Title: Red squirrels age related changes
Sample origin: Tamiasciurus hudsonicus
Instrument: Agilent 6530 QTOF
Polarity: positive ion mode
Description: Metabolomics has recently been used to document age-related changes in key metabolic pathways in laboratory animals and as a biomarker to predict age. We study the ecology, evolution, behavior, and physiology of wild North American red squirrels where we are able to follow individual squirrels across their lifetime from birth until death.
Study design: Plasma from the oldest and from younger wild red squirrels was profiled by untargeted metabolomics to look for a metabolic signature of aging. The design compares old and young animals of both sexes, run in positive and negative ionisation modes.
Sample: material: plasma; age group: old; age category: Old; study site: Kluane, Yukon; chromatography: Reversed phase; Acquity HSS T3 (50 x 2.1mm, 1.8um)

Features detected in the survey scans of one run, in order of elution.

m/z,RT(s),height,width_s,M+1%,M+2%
475.325,1350,2.7e3,3,-,-
401.271,1350,2.6e3,4,-,-
438.299,1351,1.0e4,3,43,-
333.242,1351,4.1e3,5,-,-
284.641,1351,4.0e3,5,40,-
590.301,1351,3.1e3,4,-,-
792.996,1351,2.8e3,3,74,-
512.461,1351,1.8e4,3,30,-
283.641,1351,8.4e3,4,36,-
355.283,1351,8.0e3,3,-,-
538.316,1351,8.0e3,2,54,-
605.279,1351,5.2e3,4,-,-
783.998,1351,4.2e3,2,94,-
982.668,1351,4.1e3,5,65,56
972.682,1351,3.9e3,4,-,-
540.314,1351,3.8e3,3,54,-
282.642,1351,3.8e3,4,37,-
600.325,1351,3.2e3,4,-,-
197.120,1351,2.6e3,2,-,-
468.311,1352,1.4e4,3,-,-
304.156,1352,6.4e3,3,31,-
531.347,1352,2.8e3,5,-,-
256.263,1352,4.7e3,3,-,-
260.657,1353,4.3e3,2,-,-
643.292,1353,2.7e3,3,59,-
567.344,1353,8.3e3,2,68,-
302.650,1353,7.4e3,3,-,-
303.649,1353,3.8e3,3,-,-
586.328,1353,3.6e3,3,-,-
543.327,1353,3.5e3,10,-,-
303.155,1353,3.1e3,4,-,-
351.252,1354,1.5e4,4,24,-
432.775,1354,9.3e3,3,-,-
461.324,1354,8.2e3,3,-,-
440.315,1354,7.7e3,3,-,-
415.284,1354,7.2e3,4,35,-
413.767,1354,4.4e3,3,49,-
462.317,1354,3.6e3,3,-,-
393.300,1354,3.1e3,6,-,-
439.317,1354,2.9e3,3,-,-
554.348,1354,2.9e3,4,-,-
558.354,1354,1.8e4,3,41,-
323.197,1354,1.2e4,3,-,-
318.181,1354,8.9e3,4,-,-
159.092,1354,7.7e3,4,22,-
305.244,1354,6.0e3,3,-,-
243.210,1354,5.8e3,3,-,-
489.324,1354,4.6e3,5,-,-
465.325,1354,4.6e3,4,-,-
311.258,1354,4.6e3,4,-,-
451.336,1354,4.4e3,5,30,-
332.149,1354,3.5e3,3,-,-
661.441,1354,3.1e3,4,-,-
677.458,1354,2.9e3,3,-,-
864.539,1354,2.8e3,2,-,-
645.432,1354,2.8e3,4,45,-
253.217,1354,2.6e3,3,-,-
647.444,1354,2.6e3,4,-,-
333.151,1355,9.5e3,4,-,-
301.211,1355,8.0e3,3,-,-
335.251,1355,7.9e3,4,-,-
328.149,1355,5.9e3,3,-,-
374.154,1355,4.3e3,2,-,-
321.240,1355,3.6e3,3,-,-
479.335,1355,3.4e3,5,-,-
661.432,1355,2.7e3,5,-,-
183.136,1355,2.6e3,2,-,-
629.427,1355,2.6e3,4,-,-
555.346,1355,6.2e3,3,62,-
840.537,1355,5.6e3,3,-,-
846.554,1355,4.7e3,3,-,-
614.336,1355,4.4e3,3,-,-
996.681,1355,4.1e3,4,62,-
464.315,1356,9.6e3,3,-,-
858.514,1356,4.1e3,3,-,-
544.843,1356,3.3e3,8,-,-
693.444,1356,3.2e3,3,77,-
808.029,1356,1.4e4,3,86,-
805.021,1356,1.4e4,3,93,-
552.831,1356,6.9e3,3,-,-
814.007,1356,5.0e3,3,60,28
551.333,1356,4.7e3,3,-,-
282.165,1357,1.4e4,6,-,-
553.328,1357,7.8e3,3,-,-
240.098,1357,3.5e3,3,-,-
504.310,1357,1.1e4,3,-,-
297.277,1357,7.6e3,5,27,-
608.325,1357,4.1e3,6,-,-
494.356,1357,4.1e3,4,37,-
650.439,1357,3.9e3,4,48,-
415.321,1358,1.7e4,3,27,24
337.270,1358,1.6e4,5,21,-
535.346,1358,5.5e3,3,61,-
452.316,1358,4.1e3,3,-,-
614.342,1358,3.3e3,4,-,-
704.448,1358,3.3e3,4,-,-
487.352,1358,3.2e3,2,-,-
273.666,1358,1.1e4,3,-,-
453.352,1358,5.5e3,4,40,-
335.254,1358,5.4e3,4,-,-
435.344,1358,4.5e3,5,-,-
604.310,1358,4.4e3,7,54,-
982.702,1358,3.9e3,2,67,-
84.960,1359,1.8e4,4,-,-
282.277,1359,1.3e4,3,-,-
466.329,1359,1.1e4,3,37,-
168.982,1359,1.0e4,5,18,-
145.954,1359,9.5e3,5,-,-
99.969,1359,9.1e3,5,-,-
140.995,1359,7.8e3,5,-,-
186.981,1359,7.5e3,5,-,-
455.317,1359,7.0e3,3,-,-
101.965,1359,4.0e3,4,-,-
488.318,1359,3.9e3,2,-,-
631.451,1359,3.9e3,3,-,-
439.327,1359,3.4e3,2,-,-
538.379,1359,3.4e3,2,-,-
127.957,1359,3.3e3,4,-,-
964.662,1359,1.3e4,3,61,23
419.315,1359,1.0e4,3,-,-
287.235,1359,8.7e3,3,-,-
286.228,1359,7.0e3,2,-,-
436.343,1359,6.1e3,3,-,-
95.086,1359,5.1e3,3,-,-
142.990,1359,3.0e3,4,-,-
540.495,1359,2.7e3,3,-,-
574.388,1360,4.5e3,3,-,-
290.649,1360,1.4e4,3,30,-
552.831,1360,1.4e4,6,49,-
806.024,1360,1.2e4,6,-,-
311.162,1360,8.3e3,6,39,-
815.511,1360,4.7e3,5,59,-
626.295,1360,4.1e3,4,36,50
312.162,1360,3.3e3,7,-,-
810.510,1360,3.3e3,4,-,-
814.011,1361,1.0e4,5,92,-
813.509,1361,3.0e3,7,-,-
815.010,1363,7.4e3,5,-,-
291.648,1363,5.7e3,3,29,-
806.525,1363,4.2e3,6,-,-
784.003,1363,4.0e3,3,90,-
813.010,1363,3.9e3,5,-,-
289.650,1363,3.7e3,4,-,-
551.829,1363,3.3e3,6,-,-
811.013,1363,3.0e3,6,-,-
544.850,1363,2.7e3,3,-,-
504.307,1364,1.4e4,4,-,-
808.032,1364,1.1e4,3,87,-
329.249,1364,1.0e4,3,-,-
99.969,1364,5.2e3,3,-,-
522.827,1364,4.3e3,4,-,-
445.783,1364,4.1e3,2,-,-
548.826,1364,3.7e3,11,-,-
433.783,1364,1.4e4,2,56,-
361.169,1364,1.1e4,2,-,-
619.296,1364,1.0e4,4,41,17
343.195,1364,7.2e3,4,-,-
980.683,1364,4.2e3,4,61,31
287.237,1364,3.9e3,3,-,-
441.306,1365,4.1e3,4,-,-
357.300,1365,3.2e3,3,-,-
860.536,1365,3.2e3,5,53,-
551.620,1365,3.2e3,4,-,-
872.571,1365,2.8e3,3,77,-
544.345,1365,1.6e4,5,-,-
556.366,1365,1.2e4,3,44,23
614.348,1365,8.3e3,3,-,-
522.355,1365,6.8e3,10,-,-
385.276,1365,6.7e3,3,-,-
519.344,1365,6.2e3,5,-,-
335.254,1365,5.9e3,4,-,-
842.555,1365,5.3e3,3,52,-
545.355,1365,5.0e3,4,-,-
848.574,1365,5.0e3,4,66,-
363.288,1365,4.2e3,5,-,-
104.107,1365,4.0e3,8,-,-
978.672,1365,3.5e3,3,67,-
534.388,1365,3.4e3,3,-,-
598.303,1365,3.4e3,3,-,-
510.364,1365,3.0e3,7,-,-
542.326,1366,1.2e4,4,-,-
508.347,1366,1.1e4,3,46,-
309.241,1366,1.0e4,3,19,-
629.439,1366,1.0e4,6,41,-
376.171,1366,7.8e3,4,37,-
565.351,1366,6.4e3,3,-,-
520.345,1366,6.1e3,13,46,-
532.358,1366,6.0e3,3,-,-
604.320,1366,6.0e3,4,56,55
443.315,1366,5.8e3,4,36,-
263.236,1366,5.6e3,5,27,-
566.340,1366,4.8e3,4,-,-
556.855,1366,4.7e3,4,-,-
610.408,1366,4.6e3,3,-,-
605.440,1366,3.8e3,4,51,-
569.366,1366,3.6e3,4,-,-
570.358,1366,3.5e3,3,-,-
568.346,1366,2.6e3,4,-,-
411.252,1366,1.5e4,3,31,-
631.454,1366,1.4e4,5,44,-
